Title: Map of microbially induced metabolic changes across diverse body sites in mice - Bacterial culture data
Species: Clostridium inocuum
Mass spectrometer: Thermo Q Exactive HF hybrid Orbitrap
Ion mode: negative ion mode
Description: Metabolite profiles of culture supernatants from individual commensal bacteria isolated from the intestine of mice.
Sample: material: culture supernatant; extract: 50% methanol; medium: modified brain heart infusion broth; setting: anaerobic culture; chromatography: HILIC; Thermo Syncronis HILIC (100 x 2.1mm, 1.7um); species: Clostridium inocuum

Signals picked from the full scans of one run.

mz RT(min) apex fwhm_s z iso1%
100.952 9.47 2.1e4 11 - -
115.897 9.50 1.5e4 7 - -
114.934 9.52 3.0e4 20 - -
100.914 9.54 2.2e4 17 - -
331.106 9.55 1.8e4 13 - -
101.941 9.56 2.9e4 44 - -
145.931 9.58 2.6e4 7 - -
137.891 9.58 2.0e4 82 - -
179.055 9.58 1.9e4 6 - -
116.035 9.60 3.1e4 14 - -
83.930 9.60 1.4e4 10 - -
84.938 9.60 1.1e4 22 - -
328.808 9.63 2.9e4 25 - -
100.926 9.64 5.6e4 4 - -
128.928 9.64 3.5e4 99 - -
100.952 9.64 2.1e4 3 - -
115.943 9.64 1.8e4 3 - -
115.897 9.64 1.7e4 3 - -
100.914 9.64 1.5e4 4 - -
119.924 9.64 1.2e4 32 - -
132.900 9.65 3.1e4 81 - -
97.931 9.65 2.9e4 10 - -
100.926 9.66 5.8e4 15 - -
101.941 9.71 2.8e4 20 - -
145.931 9.71 2.5e4 6 - -
224.802 9.71 2.1e4 79 - -
312.835 9.73 4.2e4 76 - -
116.035 9.73 3.0e4 8 - -
174.925 9.73 1.4e4 56 - -
83.930 9.73 1.4e4 8 - -
119.907 9.74 4.7e4 99 - -
97.931 9.78 2.3e4 25 - -
100.914 9.78 1.9e4 9 - -
328.808 9.80 3.3e4 52 - -
115.944 9.80 1.4e4 8 - -
116.035 9.83 3.5e4 8 - -
145.931 9.83 1.9e4 5 - -
100.926 9.84 5.1e4 13 - -
352.852 9.84 1.2e4 82 - -
136.892 9.87 1.5e4 95 - -
117.928 9.88 5.4e4 5 1 7
96.969 9.88 3.3e4 5 - -
145.931 9.88 1.9e4 4 - -
144.066 9.88 1.7e4 287 - -
114.934 9.89 2.4e4 10 - -
115.897 9.89 1.2e4 15 - -
83.930 9.89 1.1e4 14 - -
179.891 9.90 1.3e4 83 - -
100.914 9.92 1.7e4 14 - -
115.944 9.94 1.2e4 17 1 13
116.035 9.95 3.1e4 10 - -
117.928 9.97 5.2e4 9 - -
96.969 9.97 3.0e4 29 - -
331.106 9.97 1.5e4 5 - -
121.904 10.03 1.7e4 87 - -
100.926 10.04 3.9e4 3 - -
100.914 10.04 1.4e4 5 - -
114.934 10.06 2.0e4 8 - -
100.926 10.07 3.7e4 8 - -
146.927 10.07 1.3e4 5 - -
134.865 10.07 1.1e4 24 - -
331.106 10.08 1.5e4 11 - -
142.928 10.09 6.9e4 49 - -
193.926 10.09 3.0e4 67 - -
101.941 10.09 1.8e4 4 - -
97.931 10.12 1.6e4 9 - -
117.919 10.13 5.1e4 53 - -
116.035 10.14 2.9e4 9 - -
83.930 10.14 1.1e4 22 - -
207.836 10.18 6.7e4 24 - -
117.928 10.18 4.3e4 12 - -
100.925 10.18 3.7e4 4 - -
101.941 10.18 1.7e4 6 - -
146.927 10.18 1.3e4 14 - -
100.914 10.18 1.3e4 4 - -
114.934 10.23 1.9e4 8 - -
117.055 10.23 1.2e4 75 - -
331.106 10.28 1.2e4 17 - -
217.864 10.30 4.7e4 98 - -
97.931 10.30 1.5e4 8 - -
101.941 10.31 1.7e4 6 - -
100.926 10.32 2.8e4 6 - -
116.035 10.35 3.2e4 19 - -
101.941 10.40 1.5e4 5 - -
205.839 10.41 8.4e4 102 - -
125.873 10.42 2.7e4 64 - -
100.926 10.43 2.7e4 5 - -
97.931 10.43 1.3e4 21 - -
207.836 10.45 8.8e4 83 - -
114.934 10.45 1.7e4 11 - -
127.870 10.46 1.6e4 83 - -
100.926 10.54 2.4e4 5 - -
209.833 10.55 2.6e4 105 - -
199.804 10.57 1.6e4 36 - -
101.941 10.61 1.2e4 7 - -
331.106 10.61 1.1e4 16 - -
116.035 10.64 2.5e4 5 - -
117.928 10.70 2.8e4 6 - -
116.035 10.70 2.3e4 14 - -
114.934 10.70 1.3e4 46 - -
96.969 10.72 1.2e4 33 - -
116.920 10.84 1.1e5 10 - -
87.008 10.88 2.6e4 21 - -
171.910 10.88 1.5e4 104 - -
257.818 10.89 1.3e4 8 - -
197.807 10.90 5.5e4 61 - -
195.810 10.90 3.9e4 53 1 3
199.804 10.91 2.3e4 42 - -
255.821 10.91 1.4e4 24 - -
125.873 10.95 2.2e4 37 - -
100.926 10.99 2.1e4 9 - -
117.928 11.00 2.7e4 20 - -
116.035 11.00 2.3e4 10 - -
100.926 11.09 1.8e4 4 - -
116.035 11.24 2.2e4 14 - -
117.919 11.28 2.7e4 7 - -
117.928 11.28 2.6e4 17 - -
117.919 11.38 2.6e4 6 - -
116.035 11.41 2.1e4 8 1 6
100.926 11.45 1.8e4 2 - -
116.035 11.46 2.2e4 11 - -
117.928 11.50 2.7e4 7 - -
114.934 11.53 1.3e4 24 - -
116.035 11.65 2.0e4 6 - -
117.919 11.66 3.0e4 17 - -
118.924 11.71 3.5e4 2 - -
192.928 11.74 3.7e4 18 - -
117.928 11.74 2.5e4 12 - -
117.919 11.75 2.8e4 4 - -
100.926 11.81 1.6e4 4 - -
171.946 11.81 1.4e4 21 - -
114.934 11.81 1.1e4 6 - -
117.928 11.82 2.6e4 11 - -
117.919 11.85 2.8e4 11 - -
171.946 11.86 1.4e4 5 - -
116.035 11.90 2.1e4 15 - -
100.926 11.90 1.3e4 3 - -
117.928 11.99 2.6e4 3 1 9
100.926 12.00 1.4e4 3 - -
